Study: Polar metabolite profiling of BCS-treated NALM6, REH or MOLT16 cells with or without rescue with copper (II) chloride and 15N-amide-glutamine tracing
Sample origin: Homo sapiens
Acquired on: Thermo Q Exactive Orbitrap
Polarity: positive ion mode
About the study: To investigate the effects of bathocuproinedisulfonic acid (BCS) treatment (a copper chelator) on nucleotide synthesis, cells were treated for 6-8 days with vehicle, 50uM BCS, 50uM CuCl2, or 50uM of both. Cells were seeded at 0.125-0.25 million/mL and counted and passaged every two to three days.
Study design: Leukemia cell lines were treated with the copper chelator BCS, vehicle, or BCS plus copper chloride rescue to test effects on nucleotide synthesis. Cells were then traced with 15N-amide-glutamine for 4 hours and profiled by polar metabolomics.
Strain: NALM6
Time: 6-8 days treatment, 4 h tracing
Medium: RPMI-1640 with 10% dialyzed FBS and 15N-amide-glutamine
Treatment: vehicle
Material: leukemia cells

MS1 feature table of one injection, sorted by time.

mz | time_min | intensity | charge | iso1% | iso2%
261.071 | 11.86 | 1.5e5 | - | - | -
172.024 | 11.86 | 1.5e5 | - | - | -
144.029 | 11.86 | 1.5e5 | - | - | -
616.159 | 11.86 | 1.1e5 | - | - | -
473.031 | 11.86 | 9.5e4 | - | - | -
462.054 | 11.86 | 8.1e4 | - | - | -
126.019 | 11.86 | 7.1e4 | - | - | -
226.993 | 11.86 | 7.0e4 | - | - | -
432.054 | 11.86 | 5.7e4 | - | - | -
392.081 | 11.86 | 5.5e4 | - | - | -
619.163 | 11.89 | 6.9e5 | 1 | 21 | 9
443.051 | 11.89 | 2.6e5 | 1 | 28 | -
348.054 | 11.89 | 2.6e5 | - | - | -
289.066 | 11.89 | 1.4e5 | - | - | -
355.097 | 11.89 | 1.4e5 | - | - | -
170.118 | 11.89 | 9.7e4 | - | - | -
323.045 | 11.89 | 9.7e4 | - | - | -
289.102 | 11.89 | 6.5e4 | - | - | -
326.070 | 11.89 | 6.3e4 | - | - | -
190.972 | 11.89 | 6.3e4 | - | - | -
382.096 | 11.89 | 5.9e4 | - | - | -
277.102 | 11.91 | 5.1e5 | 1 | 12 | -
163.080 | 11.91 | 3.1e5 | - | - | -
465.032 | 11.91 | 1.9e5 | - | - | -
203.150 | 11.91 | 1.8e5 | - | - | -
259.092 | 11.91 | 1.6e5 | - | - | -
274.040 | 11.91 | 7.7e4 | - | - | -
641.146 | 11.91 | 7.2e4 | - | - | -
283.077 | 11.91 | 5.4e4 | - | - | -
746.096 | 11.94 | 2.3e5 | - | - | -
593.080 | 11.94 | 1.5e5 | - | - | -
269.037 | 11.94 | 1.2e5 | - | - | -
590.089 | 11.94 | 1.1e5 | - | - | -
404.021 | 11.94 | 1.0e5 | - | - | -
228.975 | 11.94 | 1.0e5 | - | - | -
469.990 | 11.94 | 6.4e4 | - | - | -
324.997 | 11.94 | 5.3e4 | - | - | -
388.047 | 11.96 | 6.1e5 | 1 | 13 | -
195.025 | 11.96 | 4.4e5 | - | - | -
248.076 | 11.96 | 2.2e5 | - | - | -
344.057 | 11.96 | 1.4e5 | - | - | -
454.096 | 11.96 | 1.3e5 | - | - | -
358.097 | 11.96 | 1.2e5 | - | - | -
197.023 | 11.96 | 8.4e4 | - | - | -
200.041 | 11.96 | 7.7e4 | - | - | -
172.061 | 11.96 | 7.4e4 | - | - | -
466.118 | 11.96 | 6.5e4 | - | - | -
158.986 | 11.96 | 6.5e4 | - | - | -
194.030 | 11.96 | 6.0e4 | - | - | -
168.990 | 11.96 | 5.5e4 | - | - | -
139.988 | 11.96 | 5.3e4 | - | - | -
123.040 | 11.99 | 6.6e5 | 1 | 14 | 19
164.067 | 11.99 | 5.0e5 | - | - | -
144.066 | 11.99 | 4.3e5 | - | - | -
156.991 | 11.99 | 1.3e5 | - | - | -
82.014 | 11.99 | 1.2e5 | - | - | -
236.051 | 11.99 | 1.2e5 | - | - | -
213.036 | 11.99 | 7.2e4 | - | - | -
117.114 | 11.99 | 6.7e4 | - | - | -
126.055 | 12.02 | 4.0e5 | - | - | -
352.086 | 12.02 | 3.6e5 | 1 | 15 | -
258.109 | 12.02 | 2.6e5 | - | - | -
321.091 | 12.02 | 1.3e5 | - | - | -
166.065 | 12.02 | 7.9e4 | - | - | -
270.058 | 12.02 | 5.6e4 | - | - | -
181.090 | 12.04 | 4.1e5 | 1 | 15 | -
115.039 | 12.04 | 7.0e4 | - | - | -
134.967 | 12.04 | 6.0e4 | - | - | -
245.076 | 12.07 | 5.7e5 | 1 | 9 | -
271.053 | 12.07 | 1.7e5 | - | - | -
285.068 | 12.07 | 1.1e5 | - | - | -
299.012 | 12.09 | 8.5e4 | - | - | -
277.031 | 12.09 | 6.2e4 | - | - | -
259.020 | 12.12 | 1.7e5 | - | - | -
427.086 | 12.12 | 8.5e4 | - | - | -
376.086 | 12.12 | 6.8e4 | - | - | -
433.038 | 12.12 | 6.1e4 | - | - | -
739.959 | 12.14 | 1.1e5 | - | - | -
680.474 | 12.14 | 7.4e4 | - | - | -
312.037 | 12.14 | 6.1e4 | - | - | -
428.082 | 12.17 | 3.0e5 | 1 | 18 | -
142.939 | 12.17 | 1.2e5 | - | - | -
284.059 | 12.17 | 9.4e4 | - | - | -
716.980 | 12.17 | 7.2e4 | - | - | -
447.022 | 12.19 | 3.3e5 | - | - | -
717.976 | 12.19 | 2.6e5 | 1 | 35 | 25
337.075 | 12.19 | 2.2e5 | - | - | -
444.030 | 12.19 | 2.1e5 | - | - | -
529.924 | 12.19 | 1.7e5 | - | - | -
622.932 | 12.19 | 1.2e5 | 1 | 32 | -
142.123 | 12.19 | 7.7e4 | - | - | -
201.040 | 12.19 | 7.5e4 | - | - | -
215.081 | 12.19 | 5.8e4 | - | - | -
506.944 | 12.22 | 6.7e5 | - | - | -
319.064 | 12.22 | 3.2e5 | - | - | -
992.907 | 12.22 | 1.9e5 | 1 | 39 | -
991.909 | 12.22 | 1.2e5 | - | - | -
562.964 | 12.22 | 8.9e4 | - | - | -
523.929 | 12.22 | 8.5e4 | - | - | -
567.920 | 12.22 | 7.6e4 | - | - | -
